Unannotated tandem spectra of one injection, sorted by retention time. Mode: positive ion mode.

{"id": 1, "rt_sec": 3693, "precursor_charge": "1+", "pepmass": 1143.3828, "mz": [1125.025, 1093.359, 1083.892, 1080.475, 963.523, 916.404, 862.089, 836.707, 772.069, 561.376, 480.446, 467.277, 354.988, 310.229], "relInt": [99, 33, 100, 31, 37, 34, 43, 40, 34, 43, 30, 33, 42, 28]}

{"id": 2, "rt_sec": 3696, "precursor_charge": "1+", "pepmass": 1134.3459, "mz": [1117.269, 1116.018, 1102.408, 1075.443, 1074.167, 1034.900, 835.929, 799.764, 731.780, 713.293, 647.811, 646.751, 629.756, 586.449], "relInt": [59, 100, 18, 28, 40, 21, 34, 26, 26, 18, 30, 22, 31, 18]}

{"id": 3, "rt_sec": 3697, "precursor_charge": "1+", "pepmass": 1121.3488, "mz": [1104.002, 1103.035, 1058.395, 1044.347, 1043.700, 634.726, 507.191, 506.237, 359.126, 358.005, 357.099, 356.159, 355.118, 281.124], "relInt": [31, 49, 49, 53, 80, 41, 32, 32, 65, 48, 100, 53, 40, 35]}

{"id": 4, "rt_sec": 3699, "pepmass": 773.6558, "mz": [755.696, 632.603, 184.826, 183.973], "relInt": [17, 14, 5, 100]}

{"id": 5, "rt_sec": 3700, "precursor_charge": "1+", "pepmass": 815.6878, "mz": [797.705, 796.700, 185.973, 184.959, 183.949], "relInt": [19, 11, 5, 22, 100]}

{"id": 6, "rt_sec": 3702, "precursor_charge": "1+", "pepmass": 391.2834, "mz": [373.299, 294.267, 279.096, 260.960, 166.970, 148.958, 113.053, 71.090], "relInt": [9, 5, 99, 22, 19, 100, 36, 10]}

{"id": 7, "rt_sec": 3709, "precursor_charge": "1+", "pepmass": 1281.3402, "mz": [1264.975, 1264.288, 1247.000, 1245.990, 787.156, 639.342, 638.053, 637.307, 563.128, 475.079, 356.108, 354.956, 327.723, 281.039], "relInt": [76, 48, 95, 52, 61, 77, 48, 57, 70, 46, 46, 100, 54, 62]}

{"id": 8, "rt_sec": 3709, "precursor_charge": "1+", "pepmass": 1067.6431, "mz": [955.517, 899.455, 843.393, 787.329, 731.268, 99.939], "relInt": [14, 35, 100, 60, 15, 2]}

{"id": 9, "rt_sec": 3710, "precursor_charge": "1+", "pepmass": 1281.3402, "mz": [1264.087, 784.983, 711.235, 638.273, 637.168, 564.064, 563.197, 490.194, 489.137, 430.078, 429.125, 356.128, 355.152, 281.106], "relInt": [41, 44, 45, 74, 75, 89, 76, 45, 49, 66, 99, 42, 100, 43]}

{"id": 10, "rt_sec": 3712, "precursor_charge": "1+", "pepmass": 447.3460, "mz": [431.172, 307.178, 289.107, 148.971, 141.081, 99.095], "relInt": [5, 32, 100, 5, 67, 15]}

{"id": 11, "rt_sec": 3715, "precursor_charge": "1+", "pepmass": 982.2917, "mz": [964.761, 963.977, 923.763, 922.403, 836.711, 835.666, 503.212, 445.067, 429.105, 371.078, 355.047, 340.952, 281.076, 266.909], "relInt": [18, 38, 17, 17, 96, 100, 26, 93, 74, 81, 72, 56, 48, 26]}

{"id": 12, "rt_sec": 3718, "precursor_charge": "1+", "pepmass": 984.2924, "mz": [967.011, 965.959, 837.797, 447.219, 446.240, 433.313, 431.071, 430.113, 429.106, 373.164, 371.048, 356.071, 355.077, 266.982], "relInt": [79, 84, 65, 64, 58, 58, 50, 50, 66, 64, 100, 47, 82, 62]}

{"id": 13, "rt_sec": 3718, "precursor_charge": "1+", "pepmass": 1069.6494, "mz": [1013.586, 957.525, 956.521, 901.462, 900.458, 899.450, 845.399, 844.396, 843.396, 789.335, 788.333, 787.331, 100.051, 93.933], "relInt": [19, 100, 26, 92, 40, 3, 74, 45, 7, 12, 11, 2, 2, 4]}

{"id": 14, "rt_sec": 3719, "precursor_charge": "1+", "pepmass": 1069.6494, "mz": [1014.364, 1013.642, 1012.795, 957.585, 956.596], "relInt": [4, 100, 16, 16, 5]}

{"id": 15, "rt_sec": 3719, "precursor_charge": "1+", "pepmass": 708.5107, "mz": [663.453, 607.390, 551.328, 495.266, 439.203, 186.078, 185.077, 184.073], "relInt": [9, 55, 100, 75, 6, 2, 5, 19]}

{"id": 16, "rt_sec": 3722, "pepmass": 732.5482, "mz": [714.644, 677.288, 676.244, 675.180, 591.597, 394.281, 393.263, 392.271, 368.388, 366.252, 365.233, 364.249, 340.286, 183.980], "relInt": [10, 4, 21, 3, 57, 7, 9, 7, 3, 5, 8, 6, 3, 100]}

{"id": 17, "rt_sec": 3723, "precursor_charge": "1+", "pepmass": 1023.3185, "mz": [1014.361, 1005.921, 1005.111, 964.877, 963.890, 963.018, 950.040, 935.976, 919.484, 851.255, 840.812, 836.789, 835.682, 683.910], "relInt": [26, 100, 95, 57, 70, 53, 27, 23, 23, 27, 33, 58, 76, 26]}

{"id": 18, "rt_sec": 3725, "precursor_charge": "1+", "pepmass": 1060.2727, "mz": [447.135, 445.104, 431.086, 374.176, 373.159, 372.117, 371.179, 358.106, 357.005, 356.122, 355.111, 342.975, 341.980, 341.107], "relInt": [59, 48, 60, 41, 50, 68, 79, 50, 68, 55, 100, 53, 46, 53]}

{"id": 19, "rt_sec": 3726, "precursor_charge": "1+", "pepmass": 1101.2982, "mz": [1083.801, 1083.078, 1043.078, 1042.364, 1038.920, 1018.861, 1015.884, 928.012, 876.134, 836.851, 645.543, 494.418, 443.237, 399.335], "relInt": [48, 51, 65, 70, 82, 56, 85, 51, 100, 73, 67, 48, 79, 56]}

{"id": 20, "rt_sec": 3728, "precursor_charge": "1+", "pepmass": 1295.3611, "mz": [1261.323, 1260.375, 1245.418, 1242.758, 1113.175, 1090.679, 578.127, 505.186, 463.138, 429.319, 356.342, 355.164, 342.053, 282.995], "relInt": [100, 23, 8, 11, 6, 5, 6, 10, 7, 13, 12, 11, 9, 5]}

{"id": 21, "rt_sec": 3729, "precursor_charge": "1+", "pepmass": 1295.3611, "mz": [1260.499, 1259.757, 1258.389, 1243.491, 647.928, 577.191, 505.331, 504.142, 503.203, 445.150, 428.965, 355.230, 342.282, 281.098], "relInt": [100, 45, 17, 8, 5, 5, 11, 8, 20, 5, 9, 33, 7, 12]}

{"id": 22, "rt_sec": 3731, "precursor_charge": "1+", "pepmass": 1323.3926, "mz": [1261.406, 1259.831, 504.142, 431.227, 430.230, 429.031, 372.281, 371.112, 356.130, 355.116, 343.074, 341.071, 282.345, 281.063], "relInt": [87, 35, 46, 100, 47, 42, 37, 28, 53, 97, 29, 49, 35, 38]}

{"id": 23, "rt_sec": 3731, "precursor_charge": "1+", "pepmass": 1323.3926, "mz": [1260.498, 1259.837, 1259.051, 578.303, 504.124, 503.213, 430.149, 429.130, 371.106, 355.953, 355.108, 342.007, 341.012, 281.088], "relInt": [62, 30, 38, 15, 49, 27, 81, 100, 15, 33, 50, 25, 42, 32]}

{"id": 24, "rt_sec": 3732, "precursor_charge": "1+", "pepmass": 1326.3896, "mz": [1263.276, 505.080, 504.250, 503.228, 447.203, 446.211, 445.160, 433.098, 431.132, 430.150, 357.063, 356.078, 355.049, 342.076], "relInt": [100, 21, 15, 12, 15, 14, 10, 16, 24, 37, 14, 13, 33, 12]}

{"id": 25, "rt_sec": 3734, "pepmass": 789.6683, "mz": [771.728, 604.678, 186.022, 185.028, 184.038], "relInt": [14, 2, 6, 23, 100]}

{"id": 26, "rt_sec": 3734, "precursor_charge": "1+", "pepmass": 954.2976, "mz": [807.138, 356.367, 311.099, 239.075, 238.079, 237.079, 223.064, 163.060], "relInt": [2, 2, 6, 16, 23, 100, 4, 4]}

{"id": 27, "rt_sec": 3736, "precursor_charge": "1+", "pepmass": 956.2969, "mz": [840.809, 701.192, 692.235, 668.381, 623.459, 543.074, 523.271, 394.773, 331.804, 313.348, 295.862, 239.076, 238.079, 237.079], "relInt": [6, 6, 5, 6, 5, 6, 6, 5, 4, 4, 6, 55, 44, 100]}

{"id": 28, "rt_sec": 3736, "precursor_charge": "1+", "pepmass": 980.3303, "mz": [963.280, 962.174, 931.326, 904.429, 903.384, 902.081, 835.793, 819.696, 810.970, 592.473, 533.688, 429.187, 355.306, 237.120], "relInt": [37, 16, 10, 8, 100, 9, 16, 15, 8, 8, 12, 26, 8, 11]}

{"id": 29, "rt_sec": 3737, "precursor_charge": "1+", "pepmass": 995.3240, "mz": [976.819, 965.724, 951.636, 886.226, 840.637, 832.495, 823.811, 773.823, 713.384, 662.628, 627.073, 525.627, 399.359, 395.418], "relInt": [47, 41, 100, 22, 54, 35, 48, 24, 30, 30, 36, 46, 27, 26]}

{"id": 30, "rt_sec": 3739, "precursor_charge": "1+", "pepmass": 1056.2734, "mz": [520.261, 446.128, 445.088, 430.176, 429.127, 372.090, 371.127, 356.106, 355.081, 342.078, 341.045, 282.160, 280.994, 267.071], "relInt": [14, 48, 88, 47, 50, 54, 81, 77, 100, 18, 60, 16, 31, 36]}

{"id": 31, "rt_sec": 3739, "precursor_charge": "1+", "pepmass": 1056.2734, "mz": [519.087, 503.151, 445.061, 429.058, 414.987, 371.054, 355.035, 341.008, 339.096, 324.969, 281.048, 266.908, 264.973, 250.980], "relInt": [20, 12, 76, 62, 7, 77, 100, 38, 4, 14, 29, 32, 5, 12]}

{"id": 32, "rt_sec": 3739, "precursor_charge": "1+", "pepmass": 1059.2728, "mz": [447.031, 446.073, 445.149, 373.123, 372.103, 371.129, 356.991, 356.067, 355.132, 342.984, 341.075, 281.118, 267.940, 267.017], "relInt": [24, 77, 32, 42, 34, 82, 51, 53, 100, 33, 40, 22, 26, 23]}

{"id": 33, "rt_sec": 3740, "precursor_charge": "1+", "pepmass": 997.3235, "mz": [979.916, 978.976, 951.941, 938.905, 934.992, 920.282, 903.713, 835.832, 814.817, 809.737, 778.679, 429.156, 415.328, 281.210], "relInt": [7, 7, 3, 4, 7, 18, 4, 100, 10, 6, 4, 12, 12, 4]}

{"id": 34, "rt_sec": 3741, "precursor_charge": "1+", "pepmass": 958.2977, "mz": [830.348, 732.112, 509.575, 385.018, 312.750, 294.202, 240.078, 239.076, 238.079, 237.079, 167.822, 127.112, 119.956, 103.970], "relInt": [11, 11, 10, 11, 12, 11, 20, 74, 44, 100, 12, 12, 12, 11]}

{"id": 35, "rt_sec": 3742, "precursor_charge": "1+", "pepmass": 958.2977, "mz": [909.264, 908.544, 685.393, 239.104, 238.050, 237.015], "relInt": [100, 17, 2, 6, 3, 4]}

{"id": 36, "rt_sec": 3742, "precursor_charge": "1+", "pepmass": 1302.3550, "mz": [1297.624, 1295.785, 767.574, 521.898, 301.157, 296.271, 263.778, 241.973, 240.800, 183.880, 157.879, 140.087, 107.025, 106.850], "relInt": [100, 22, 23, 22, 20, 21, 21, 22, 20, 22, 20, 21, 20, 22]}

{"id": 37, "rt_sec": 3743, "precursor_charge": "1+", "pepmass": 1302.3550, "mz": [1302.389, 1301.361], "relInt": [100, 41]}

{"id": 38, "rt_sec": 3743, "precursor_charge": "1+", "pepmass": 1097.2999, "mz": [1080.377, 1079.737, 1079.007, 1063.670, 1061.823, 1037.304, 935.707, 835.846, 815.006, 788.246, 783.751, 776.549, 514.321, 282.090], "relInt": [33, 23, 68, 29, 25, 28, 33, 100, 31, 32, 22, 32, 35, 31]}

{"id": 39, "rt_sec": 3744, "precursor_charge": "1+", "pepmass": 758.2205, "mz": [429.088, 415.036, 359.028, 355.070, 344.976, 341.018, 299.062, 285.010, 281.051, 239.095, 225.043, 221.084, 184.073, 149.045], "relInt": [16, 57, 71, 44, 22, 49, 100, 15, 82, 20, 32, 44, 21, 71]}

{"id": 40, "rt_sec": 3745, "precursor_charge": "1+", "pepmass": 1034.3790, "mz": [1017.685, 1016.877, 1015.942, 997.629, 975.776, 974.711, 974.105, 859.786, 835.286, 828.969, 810.773, 577.733, 428.265, 268.081], "relInt": [45, 38, 53, 22, 23, 56, 100, 31, 24, 22, 30, 27, 22, 23]}

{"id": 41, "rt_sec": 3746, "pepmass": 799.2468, "mz": [781.803, 780.889, 756.665, 755.674, 740.674, 739.544, 658.628, 657.638, 615.723, 184.961, 184.011], "relInt": [24, 7, 6, 9, 8, 26, 9, 21, 5, 3, 100]}

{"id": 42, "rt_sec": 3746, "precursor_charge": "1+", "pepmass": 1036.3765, "mz": [1000.678, 980.647, 942.609, 933.130, 931.498, 905.967, 835.770, 823.610, 746.845, 698.603, 674.749, 631.692, 461.244, 459.305], "relInt": [25, 38, 30, 57, 48, 42, 30, 36, 28, 26, 36, 47, 100, 32]}

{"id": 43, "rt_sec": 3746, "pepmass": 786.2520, "mz": [768.792, 767.649, 727.523, 726.541, 725.567, 667.116, 645.729, 644.708, 602.606, 601.559, 503.062, 429.113, 185.050, 183.986], "relInt": [8, 7, 17, 63, 5, 4, 6, 11, 8, 8, 9, 5, 4, 100]}

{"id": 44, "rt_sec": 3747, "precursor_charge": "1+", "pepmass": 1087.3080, "mz": [1069.094, 1052.346, 1038.274, 1037.088, 583.455, 503.502, 447.165, 446.211, 430.231, 429.127, 371.180, 356.160, 355.149, 341.150], "relInt": [66, 35, 100, 31, 19, 29, 35, 31, 35, 40, 41, 31, 24, 25]}

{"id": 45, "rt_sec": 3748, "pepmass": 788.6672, "mz": [770.743, 769.784, 184.975, 184.015], "relInt": [12, 2, 12, 100]}

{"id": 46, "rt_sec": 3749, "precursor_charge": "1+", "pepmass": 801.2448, "mz": [792.389, 783.824, 782.786, 758.649, 757.620, 741.527, 677.551, 660.660, 659.727, 638.769, 548.355, 487.379, 185.070, 184.028], "relInt": [5, 21, 19, 5, 9, 10, 3, 61, 59, 4, 4, 3, 12, 100]}

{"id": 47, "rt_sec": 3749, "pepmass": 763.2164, "mz": [508.108, 507.125, 506.142, 505.125, 434.158, 433.071, 432.090, 431.096, 284.980, 284.020, 283.018, 282.017, 281.023, 184.003], "relInt": [35, 28, 42, 18, 10, 16, 22, 18, 11, 27, 41, 21, 23, 100]}

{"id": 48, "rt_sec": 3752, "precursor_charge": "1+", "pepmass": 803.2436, "mz": [785.849, 784.820, 760.661, 759.586, 744.583, 743.591, 679.673, 678.721, 661.520, 504.246, 414.320, 372.204, 184.964, 183.994], "relInt": [6, 9, 25, 60, 7, 7, 11, 5, 21, 5, 6, 6, 9, 100]}

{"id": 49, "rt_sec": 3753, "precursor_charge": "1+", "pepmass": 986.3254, "mz": [968.979, 955.089, 950.701, 928.177, 926.664, 908.300, 893.068, 836.774, 784.658, 757.029, 734.373, 721.387, 626.575, 309.296], "relInt": [96, 45, 57, 40, 60, 52, 42, 39, 65, 51, 43, 46, 100, 43]}

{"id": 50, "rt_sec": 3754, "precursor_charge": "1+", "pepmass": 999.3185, "mz": [982.061, 981.015, 939.588, 936.864, 837.677, 836.938, 835.878, 810.733, 446.257, 431.207, 389.387, 357.156, 356.186, 342.247], "relInt": [74, 55, 84, 32, 100, 100, 80, 46, 34, 35, 45, 49, 38, 39]}

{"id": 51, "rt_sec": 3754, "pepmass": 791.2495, "mz": [773.635, 772.747, 748.680, 747.584, 732.548, 731.453, 727.928, 667.624, 650.626, 649.618, 605.607, 185.996, 184.984, 183.991], "relInt": [5, 13, 5, 13, 3, 3, 2, 2, 7, 12, 21, 14, 32, 100]}

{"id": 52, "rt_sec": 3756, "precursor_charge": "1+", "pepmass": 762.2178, "mz": [417.034, 361.026, 357.068, 343.015, 301.059, 300.062, 299.062, 283.048, 282.052, 281.051, 221.084, 184.073, 151.042, 149.045], "relInt": [16, 25, 13, 19, 28, 15, 23, 21, 13, 18, 16, 100, 14, 37]}

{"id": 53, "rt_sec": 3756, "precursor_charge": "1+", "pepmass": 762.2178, "mz": [507.094, 506.110, 505.130, 504.120, 433.071, 432.074, 431.072, 342.987, 285.015, 284.000, 283.005, 282.025, 281.033, 184.020], "relInt": [95, 66, 93, 25, 36, 32, 60, 20, 23, 27, 100, 56, 70, 46]}

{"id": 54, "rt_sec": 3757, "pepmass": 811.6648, "mz": [793.643, 753.303, 752.564, 751.640, 750.673, 670.670, 628.585, 627.597, 183.968], "relInt": [4, 2, 58, 100, 7, 5, 5, 6, 18]}

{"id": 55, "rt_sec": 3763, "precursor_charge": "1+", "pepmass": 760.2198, "mz": [417.035, 361.026, 359.028, 355.070, 341.018, 301.059, 300.062, 299.062, 283.048, 281.051, 225.043, 221.084, 184.073, 149.045], "relInt": [47, 52, 60, 36, 40, 54, 33, 89, 37, 71, 44, 54, 87, 100]}

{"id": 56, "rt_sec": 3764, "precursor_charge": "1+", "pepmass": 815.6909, "mz": [797.722, 796.726, 630.628, 185.991, 184.996, 184.017], "relInt": [20, 4, 3, 5, 16, 100]}

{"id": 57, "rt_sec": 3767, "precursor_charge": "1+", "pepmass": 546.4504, "mz": [529.394, 528.517, 527.689, 511.444, 501.348, 500.580, 495.368, 488.459, 486.390, 483.430, 465.306, 447.330, 169.145, 123.082], "relInt": [38, 36, 11, 3, 6, 3, 3, 3, 4, 14, 5, 100, 2, 2]}

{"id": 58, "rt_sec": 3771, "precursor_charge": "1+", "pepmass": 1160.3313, "mz": [1125.273, 1111.205, 1109.788, 651.220, 577.235, 503.086, 445.107, 429.056, 371.130, 355.024, 340.980, 325.004, 280.993, 266.925], "relInt": [38, 100, 8, 4, 5, 30, 8, 72, 8, 54, 18, 4, 14, 7]}

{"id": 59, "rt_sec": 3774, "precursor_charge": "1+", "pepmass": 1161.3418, "mz": [1127.478, 1113.232, 1112.097, 505.180, 504.259, 503.149, 431.160, 430.237, 429.250, 357.125, 356.093, 355.102, 341.117, 281.108], "relInt": [39, 100, 6, 12, 8, 13, 16, 16, 32, 12, 15, 28, 9, 8]}

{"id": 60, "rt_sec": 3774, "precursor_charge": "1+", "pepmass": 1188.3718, "mz": [1126.369, 1112.379, 1111.405, 504.188, 503.125, 430.124, 429.127, 371.202, 356.128, 355.060, 342.044, 341.086, 281.063, 267.069], "relInt": [61, 62, 12, 15, 26, 60, 100, 15, 37, 88, 14, 28, 23, 17]}

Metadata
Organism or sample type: Mus musculus
Instrument: LTQ Orbitrap Velos Pro
Sample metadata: method: lipidomics LC-MS/MS positive mode, LTQ Orbitrap Velos Pro; treatment: mock inoculation (PBS); material: lung; time: 7 days
Study: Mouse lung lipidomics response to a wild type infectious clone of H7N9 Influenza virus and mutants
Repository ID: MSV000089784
